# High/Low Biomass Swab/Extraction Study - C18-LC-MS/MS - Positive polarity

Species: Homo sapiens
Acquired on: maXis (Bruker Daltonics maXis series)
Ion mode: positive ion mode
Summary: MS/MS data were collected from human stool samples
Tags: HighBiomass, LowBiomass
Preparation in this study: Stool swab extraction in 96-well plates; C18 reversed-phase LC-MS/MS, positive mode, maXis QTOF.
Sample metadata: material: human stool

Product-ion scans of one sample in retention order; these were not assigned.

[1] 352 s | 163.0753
84.958 744 | 105.034 321 | 110.007 387 | 110.038 416 | 125.986 204 | 130.044 394 | 136.106 102 | 144.001 255 | 149.062 481 | 160.082 416 | 163.074 999

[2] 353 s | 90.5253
79.018 439 | 88.021 999 | 88.035 220 | 88.076 57

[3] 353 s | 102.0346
75.011 126 | 79.017 652 | 83.099 59 | 88.023 999 | 88.111 82 | 89.024 139 | 97.028 414 | 100.036 82

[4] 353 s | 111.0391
79.016 689 | 87.005 999 | 88.025 746 | 96.010 666 | 97.026 723 | 98.026 804 | 99.015 746 | 106.034 368 | 108.016 723 | 109.027 517 | 111.038 678

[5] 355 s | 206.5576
84.963 747 | 105.031 999 | 109.100 337 | 124.156 53 | 125.988 526 | 140.169 810 | 141.976 558 | 143.999 337 | 162.119 473 | 163.098 494 | 189.099 452 | 195.050 494 | 197.008 463 | 203.116 683

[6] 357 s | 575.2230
197.008 246 | 211.068 266 | 233.073 231 | 261.103 487 | 262.118 241 | 263.126 236 | 270.083 266 | 276.938 266 | 289.119 310 | 332.946 217 | 335.192 246 | 337.106 999 | 338.105 630 | 341.243 350 | 351.273 241 | 365.136 586 | 365.195 266 | 402.979 217 | 413.088 256 | 416.144 271 | 430.176 226 | 464.157 290 | 494.430 310 | 514.213 217 | 529.162 217 | 533.222 280 | 535.621 256 | 536.666 241

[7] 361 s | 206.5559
91.043 409 | 101.964 476 | 105.032 999 | 109.023 428 | 110.071 476 | 125.986 495 | 134.093 514 | 137.007 457 | 143.996 514 | 149.070 352 | 149.101 580 | 150.110 590 | 160.992 638 | 163.029 561 | 165.076 438 | 187.114 428 | 188.062 48 | 188.125 590 | 195.045 742 | 204.055 409

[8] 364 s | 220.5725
105.033 999 | 105.047 222 | 138.856 50 | 150.137 182 | 176.114 626 | 179.007 515 | 179.127 111 | 179.953 565 | 181.027 525 | 197.012 848 | 198.961 515 | 217.094 242 | 217.114 182 | 218.044 717 | 219.037 525

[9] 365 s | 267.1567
89.058 268 | 109.098 268 | 124.035 312 | 125.089 335 | 157.051 301 | 172.095 502 | 180.014 223 | 186.111 312 | 190.118 56 | 194.083 301 | 197.014 413 | 200.064 246 | 201.055 229 | 208.156 273 | 212.151 346 | 222.120 273 | 223.922 73 | 226.106 190 | 233.216 179 | 237.143 391 | 244.063 140 | 250.139 352 | 253.983 201 | 267.157 999

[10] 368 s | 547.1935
107.045 180 | 226.949 153 | 233.081 395 | 248.052 163 | 262.089 229 | 311.188 225 | 337.106 999 | 338.118 236 | 340.227 177 | 344.100 239 | 360.013 191 | 374.067 166 | 391.056 173 | 409.194 173 | 426.991 198 | 428.936 170 | 434.103 166 | 438.342 156 | 440.117 177 | 442.101 180 | 455.253 191 | 457.189 208 | 467.547 187 | 467.840 163 | 514.223 267 | 520.064 163 | 527.011 236 | 527.490 264

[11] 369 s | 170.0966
84.042 326 | 87.968 375 | 93.061 284 | 110.975 340 | 111.084 409 | 128.081 291 | 129.015 375 | 133.040 389 | 146.034 298 | 146.874 166 | 147.996 381 | 152.947 180 | 154.055 493 | 156.991 423 | 158.062 264 | 170.098 999

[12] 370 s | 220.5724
105.034 735 | 106.034 388 | 142.911 603 | 143.091 363 | 151.086 330 | 159.103 371 | 160.989 999 | 161.045 371 | 161.093 388 | 161.998 405 | 163.075 438 | 173.082 495 | 175.037 454 | 176.053 330 | 176.986 446 | 178.996 322 | 179.016 388 | 179.124 388 | 181.123 438 | 187.035 454 | 189.026 479 | 191.021 339 | 192.152 429 | 197.011 388 | 197.047 405 | 209.065 925 | 215.028 834 | 219.031 396

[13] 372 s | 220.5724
105.016 340 | 105.036 999 | 106.038 261 | 107.045 403 | 112.990 136 | 144.995 449 | 160.055 176 | 160.992 284 | 161.091 148 | 162.020 187 | 163.204 131 | 164.077 284 | 168.992 352 | 178.998 630 | 179.031 301 | 180.006 352 | 182.976 204 | 185.132 199 | 187.000 159 | 187.909 329 | 197.009 278 | 198.958 250 | 200.236 79 | 209.063 704 | 215.027 216 | 216.026 290 | 218.066 363 | 219.002 199

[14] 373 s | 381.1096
107.969 566 | 125.095 416 | 217.199 782 | 229.078 349 | 237.164 749 | 240.088 599 | 243.086 882 | 246.873 566 | 268.106 716 | 293.172 999 | 295.083 766 | 295.202 616 | 296.197 782 | 313.215 766 | 318.104 616 | 322.245 915 | 322.295 649 | 333.200 682 | 333.240 816 | 338.246 865 | 339.155 716 | 342.902 449 | 360.220 666 | 362.113 849 | 365.340 566 | 371.074 649 | 378.688 732 | 379.110 366

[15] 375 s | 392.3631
101.101 116 | 139.156 94 | 157.078 84 | 212.980 78 | 218.893 82 | 223.217 91 | 228.083 121 | 259.046 82 | 274.008 93 | 277.060 82 | 277.117 91 | 280.123 102 | 314.218 68 | 319.278 78 | 329.171 107 | 331.211 71 | 333.316 77 | 348.257 100 | 349.230 80 | 349.357 239 | 350.363 102 | 351.369 73 | 359.115 85 | 372.093 68 | 375.339 150 | 377.338 69 | 390.682 94 | 392.365 999

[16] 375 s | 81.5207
79.019 999

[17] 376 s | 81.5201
79.018 999

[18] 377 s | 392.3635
111.113 93 | 125.137 133 | 149.032 129 | 166.156 97 | 175.142 100 | 184.051 158 | 186.962 85 | 191.076 97 | 222.215 112 | 226.132 91 | 259.043 85 | 269.143 104 | 303.149 93 | 309.161 108 | 313.213 102 | 325.045 108 | 326.851 106 | 331.142 102 | 349.359 299 | 349.416 75 | 350.163 97 | 350.357 271 | 350.934 110 | 356.284 93 | 375.330 97 | 376.339 110 | 377.340 110 | 392.364 999

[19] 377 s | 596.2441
86.098 124 | 163.881 142 | 173.093 109 | 181.053 131 | 186.142 159 | 243.098 126 | 251.127 129 | 252.133 235 | 270.106 119 | 299.120 124 | 320.352 154 | 356.225 126 | 361.996 157 | 365.136 999 | 366.135 291 | 383.158 134 | 385.102 157 | 426.099 114 | 433.080 139 | 491.076 119 | 491.275 124 | 518.368 144 | 518.401 116 | 522.156 137 | 537.164 119 | 577.194 139 | 581.103 116 | 583.987 131

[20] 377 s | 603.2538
160.992 99 | 166.064 133 | 193.051 158 | 203.025 110 | 246.030 101 | 249.143 108 | 261.108 317 | 262.102 93 | 263.110 93 | 284.114 139 | 290.141 118 | 299.268 135 | 321.713 114 | 337.105 158 | 338.118 122 | 365.134 999 | 365.208 158 | 366.136 144 | 373.072 101 | 401.217 103 | 425.205 95 | 427.089 133 | 435.089 97 | 484.079 103 | 499.497 103 | 543.978 118 | 558.325 93 | 562.062 137

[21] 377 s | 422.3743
137.128 196 | 160.992 191 | 180.992 391 | 190.110 200 | 196.169 254 | 213.206 229 | 229.074 191 | 251.080 254 | 251.212 196 | 264.072 262 | 301.293 221 | 312.884 296 | 315.213 200 | 321.104 270 | 337.229 308 | 338.191 296 | 343.270 221 | 348.325 208 | 350.347 266 | 357.260 250 | 361.247 275 | 365.127 312 | 374.217 204 | 377.320 391 | 379.381 333 | 380.381 216 | 403.271 200 | 422.375 999

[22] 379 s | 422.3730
105.033 193 | 128.034 233 | 151.145 185 | 160.997 265 | 163.087 243 | 217.012 182 | 220.874 193 | 223.096 200 | 231.062 203 | 295.195 178 | 300.114 178 | 331.844 207 | 341.270 182 | 346.079 214 | 346.382 196 | 348.324 222 | 355.204 193 | 362.344 349 | 365.132 327 | 366.153 203 | 372.369 211 | 376.323 509 | 380.252 211 | 389.092 193 | 393.351 225 | 401.161 185 | 418.952 218 | 422.377 999

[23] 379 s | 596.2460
226.031 187 | 247.091 193 | 252.123 146 | 252.146 205 | 253.920 180 | 254.099 255 | 285.094 162 | 290.046 152 | 310.992 159 | 335.931 152 | 336.996 159 | 337.101 174 | 362.151 177 | 364.663 146 | 365.137 999 | 366.143 526 | 366.191 177 | 368.974 221 | 399.109 162 | 409.101 146 | 436.097 149 | 440.092 162 | 455.027 159 | 459.180 146 | 479.309 146 | 513.483 168 | 517.361 261 | 594.003 209

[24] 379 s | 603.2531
143.996 85 | 199.969 106 | 209.110 102 | 240.911 90 | 243.101 113 | 252.942 87 | 260.135 98 | 261.109 143 | 283.116 90 | 337.109 92 | 341.111 89 | 354.256 87 | 365.134 999 | 365.195 168 | 366.145 198 | 368.161 89 | 390.097 107 | 398.125 100 | 409.242 94 | 427.105 89 | 455.278 111 | 459.069 98 | 466.207 109 | 515.847 136 | 545.690 96 | 563.151 107 | 574.541 90 | 578.823 98

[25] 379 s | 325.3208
79.045 100 | 79.872 156 | 159.013 108 | 164.087 169 | 177.068 253 | 177.123 189 | 182.103 177 | 183.079 229 | 191.180 144 | 197.011 205 | 212.094 197 | 217.091 197 | 219.167 177 | 228.146 165 | 231.104 120 | 260.119 169 | 273.182 132 | 290.958 96 | 293.023 152 | 297.050 148 | 297.204 237 | 302.990 177 | 309.171 177 | 311.177 88 | 319.062 128 | 323.255 128 | 323.302 189 | 325.322 999

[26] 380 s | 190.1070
87.045 999 | 88.046 422 | 105.033 422 | 106.903 178 | 130.087 629 | 145.062 584 | 149.084 429 | 149.947 170 | 166.980 296 | 167.052 289 | 167.951 614 | 171.097 370 | 173.087 333 | 173.116 400 | 175.115 525 | 186.047 385 | 190.110 555

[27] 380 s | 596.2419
172.101 178 | 186.115 240 | 194.923 166 | 207.082 170 | 222.864 192 | 252.161 311 | 254.102 318 | 266.082 181 | 267.049 163 | 271.712 222 | 288.096 255 | 308.958 170 | 337.096 200 | 343.034 174 | 362.101 170 | 365.135 999 | 365.203 226 | 366.139 237 | 378.974 222 | 381.121 181 | 390.815 215 | 397.165 240 | 414.054 270 | 417.317 322 | 427.097 229 | 517.366 255 | 527.215 200 | 556.292 166

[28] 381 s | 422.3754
147.083 344 | 180.994 363 | 181.950 420 | 205.001 337 | 212.078 426 | 221.043 318 | 221.193 420 | 234.873 318 | 239.122 305 | 267.150 325 | 306.064 363 | 315.305 414 | 322.305 350 | 334.108 395 | 346.304 452 | 348.318 560 | 349.331 344 | 350.338 452 | 351.354 318 | 357.113 375 | 361.685 344 | 365.143 999 | 376.322 465 | 400.978 439 | 403.298 445 | 406.348 363 | 419.700 350 | 422.374 897

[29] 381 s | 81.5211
79.018 999 | 79.244 261 | 79.842 141

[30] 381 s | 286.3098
87.045 250 | 132.097 255 | 152.041 216 | 160.893 163 | 160.989 139 | 164.859 24 | 190.068 245 | 219.120 216 | 224.014 77 | 224.145 269 | 224.935 110 | 236.078 288 | 240.239 226 | 252.161 58 | 262.066 192 | 263.936 183 | 264.107 312 | 268.311 211 | 284.329 456 | 286.308 999

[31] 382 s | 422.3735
97.099 400 | 110.109 406 | 116.871 348 | 217.193 316 | 266.252 387 | 269.126 303 | 271.087 322 | 292.136 361 | 307.199 400 | 313.211 419 | 320.327 303 | 325.127 303 | 326.100 297 | 331.215 709 | 333.059 412 | 365.135 380 | 365.670 290 | 370.698 458 | 372.054 335 | 376.322 793 | 380.741 380 | 393.378 322 | 399.115 400 | 400.210 303 | 406.363 374 | 419.171 322 | 420.196 348 | 422.371 999

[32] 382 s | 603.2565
131.078 112 | 163.072 100 | 178.117 130 | 179.004 100 | 180.941 116 | 193.071 116 | 221.031 132 | 225.962 102 | 235.068 128 | 241.909 112 | 247.091 114 | 260.122 109 | 261.124 144 | 262.887 130 | 283.916 116 | 287.121 102 | 303.225 109 | 358.023 121 | 365.136 999 | 366.133 158 | 371.729 153 | 378.080 105 | 395.064 105 | 399.173 102 | 475.044 107 | 569.211 125 | 572.531 114 | 587.393 100

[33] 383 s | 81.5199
79.019 999

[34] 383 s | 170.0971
105.074 382 | 109.112 235 | 111.056 306 | 130.010 194 | 133.964 184 | 152.129 92 | 153.057 194 | 158.001 372 | 160.083 235 | 170.097 999

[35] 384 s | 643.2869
243.103 43 | 297.097 35 | 301.141 39 | 315.965 41 | 318.323 46 | 332.199 45 | 344.940 42 | 350.018 79 | 356.925 54 | 359.141 38 | 363.108 42 | 365.135 999 | 365.997 42 | 366.140 320 | 367.134 95 | 368.350 119 | 372.154 45 | 382.846 42 | 383.130 38 | 390.006 37 | 435.188 50 | 483.173 51 | 486.145 38 | 527.937 42 | 561.387 57 | 566.207 37 | 582.152 36 | 610.995 37

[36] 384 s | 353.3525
95.013 309 | 99.062 265 | 100.110 265 | 101.074 260 | 125.042 342 | 125.131 276 | 150.135 276 | 169.197 298 | 208.168 276 | 210.094 304 | 221.037 326 | 249.108 270 | 250.887 287 | 257.228 265 | 257.260 315 | 267.049 248 | 279.266 248 | 291.090 243 | 296.098 359 | 331.203 270 | 331.303 326 | 332.130 447 | 333.211 309 | 344.711 243 | 350.111 276 | 351.291 265 | 351.336 298 | 353.348 999

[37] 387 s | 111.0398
88.024 796 | 96.044 640 | 100.028 999 | 108.957 281 | 109.029 858

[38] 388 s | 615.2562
165.956 87 | 166.936 92 | 218.076 88 | 233.070 73 | 236.256 72 | 252.996 95 | 272.194 70 | 299.113 78 | 301.137 97 | 310.084 72 | 324.067 67 | 335.119 73 | 337.103 999 | 337.190 67 | 338.108 351 | 339.103 75 | 360.862 69 | 386.199 75 | 387.909 102 | 487.093 97 | 508.808 69 | 539.429 87 | 541.291 69 | 545.161 67 | 553.081 75 | 568.609 78 | 612.378 69 | 613.298 85

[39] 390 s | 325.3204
80.947 144 | 98.103 206 | 115.092 121 | 121.096 130 | 139.112 153 | 140.989 103 | 154.058 141 | 154.119 124 | 164.031 118 | 167.175 206 | 175.115 156 | 176.901 212 | 189.127 109 | 212.093 112 | 213.099 127 | 213.154 153 | 223.206 150 | 242.961 118 | 266.026 97 | 284.291 103 | 285.046 136 | 285.285 147 | 289.921 139 | 291.188 127 | 302.101 136 | 309.300 106 | 313.197 100 | 325.318 999

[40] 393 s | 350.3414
97.102 196 | 123.119 144 | 129.112 123 | 141.129 141 | 142.122 144 | 149.135 115 | 151.096 133 | 156.140 154 | 192.149 112 | 197.969 178 | 201.157 133 | 223.105 123 | 245.251 173 | 246.121 115 | 249.039 115 | 265.210 125 | 266.192 162 | 294.155 146 | 304.921 133 | 309.175 128 | 321.307 131 | 322.311 115 | 331.200 139 | 333.311 136 | 336.139 173 | 340.150 125 | 348.810 133 | 350.340 999

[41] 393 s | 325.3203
97.103 209 | 105.029 119 | 137.033 141 | 141.164 199 | 163.146 141 | 202.007 212 | 204.112 132 | 208.949 16 | 214.885 151 | 217.012 112 | 227.183 145 | 231.089 80 | 239.159 225 | 256.149 74 | 260.960 119 | 267.267 141 | 269.130 135 | 283.260 125 | 284.299 112 | 287.209 132 | 303.063 109 | 303.181 87 | 304.199 235 | 308.301 125 | 323.263 180 | 325.319 999

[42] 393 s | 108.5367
98.511 999 | 107.021 224

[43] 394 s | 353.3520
79.022 149 | 85.044 134 | 98.117 194 | 103.060 143 | 114.128 137 | 121.098 152 | 130.085 134 | 131.087 179 | 197.005 173 | 205.010 131 | 207.924 173 | 208.010 149 | 213.195 134 | 241.149 200 | 255.243 188 | 259.088 134 | 267.124 252 | 272.112 179 | 295.168 149 | 313.208 134 | 330.054 179 | 331.196 170 | 331.265 182 | 331.302 389 | 332.304 261 | 351.215 185 | 351.345 358 | 353.353 999

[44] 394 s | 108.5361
96.792 445 | 98.514 999 | 98.568 133 | 100.024 429 | 106.310 148

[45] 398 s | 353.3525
86.061 178 | 97.103 141 | 99.064 150 | 111.115 220 | 127.089 144 | 129.078 175 | 151.067 178 | 162.094 156 | 195.129 132 | 206.199 162 | 223.064 169 | 227.081 165 | 232.103 211 | 254.098 123 | 255.294 147 | 262.859 160 | 267.112 147 | 270.260 150 | 305.971 120 | 313.293 165 | 331.219 150 | 331.301 307 | 332.298 141 | 333.186 144 | 334.316 138 | 338.173 132 | 351.349 229 | 353.356 999

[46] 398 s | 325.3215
97.037 236 | 97.062 350 | 97.099 226 | 121.098 290 | 146.891 295 | 149.060 280 | 154.137 340 | 163.145 241 | 181.075 251 | 191.120 285 | 210.135 285 | 210.966 271 | 231.241 280 | 238.262 241 | 239.045 315 | 264.108 226 | 283.043 271 | 283.264 364 | 284.261 246 | 285.281 330 | 295.199 217 | 300.914 335 | 305.154 226 | 309.214 251 | 321.767 295 | 323.213 241 | 323.253 399 | 325.324 999

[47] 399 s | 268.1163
95.083 267 | 97.105 299 | 98.991 356 | 101.060 649 | 139.112 420 | 155.050 293 | 155.104 286 | 159.088 280 | 186.118 859 | 191.108 312 | 192.185 312 | 194.133 363 | 195.118 267 | 212.089 363 | 212.146 305 | 213.126 325 | 221.153 433 | 223.031 375 | 236.021 382 | 244.017 267 | 245.968 261 | 249.215 248 | 251.112 248 | 251.206 274 | 252.130 267 | 253.920 261 | 259.082 261 | 268.114 999

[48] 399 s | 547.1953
82.949 173 | 87.049 164 | 116.044 192 | 121.068 252 | 166.092 192 | 181.086 158 | 210.960 158 | 284.195 230 | 310.898 170 | 337.004 135 | 337.104 999 | 338.108 331 | 339.220 123 | 351.113 186 | 383.739 205 | 421.295 126 | 423.257 151 | 442.118 173 | 445.930 135 | 463.297 158 | 485.060 129 | 517.325 145 | 519.825 170 | 526.994 129 | 529.382 170 | 541.380 180 | 545.287 129 | 545.387 211

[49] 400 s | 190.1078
87.045 999 | 123.966 479 | 130.083 536 | 134.093 447 | 148.948 430 | 167.101 390 | 167.973 284 | 172.114 382 | 172.952 292 | 173.091 447 | 181.217 41 | 187.049 244 | 188.098 658 | 190.105 699

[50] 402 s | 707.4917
107.963 46 | 185.118 48 | 187.027 45 | 231.062 47 | 269.100 53 | 287.001 43 | 337.107 37 | 337.132 54 | 345.251 39 | 365.133 135 | 366.138 85 | 367.361 55 | 396.275 40 | 415.192 44 | 420.993 43 | 471.179 46 | 512.295 43 | 539.291 39 | 545.965 40 | 585.867 48 | 656.435 37 | 669.391 45 | 672.388 45 | 690.036 41 | 704.546 41 | 705.473 53 | 705.547 43 | 707.490 999

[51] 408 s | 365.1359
99.082 35 | 105.035 32 | 114.107 30 | 127.149 23 | 131.087 24 | 133.091 39 | 138.133 22 | 177.126 34 | 181.024 34 | 185.064 28 | 211.061 23 | 221.131 28 | 222.150 31 | 237.020 23 | 243.107 24 | 251.045 24 | 254.106 33 | 266.153 23 | 267.062 31 | 271.169 27 | 275.234 34 | 308.203 24 | 324.261 22 | 325.235 23 | 326.175 26 | 362.737 29 | 363.299 25 | 365.134 999
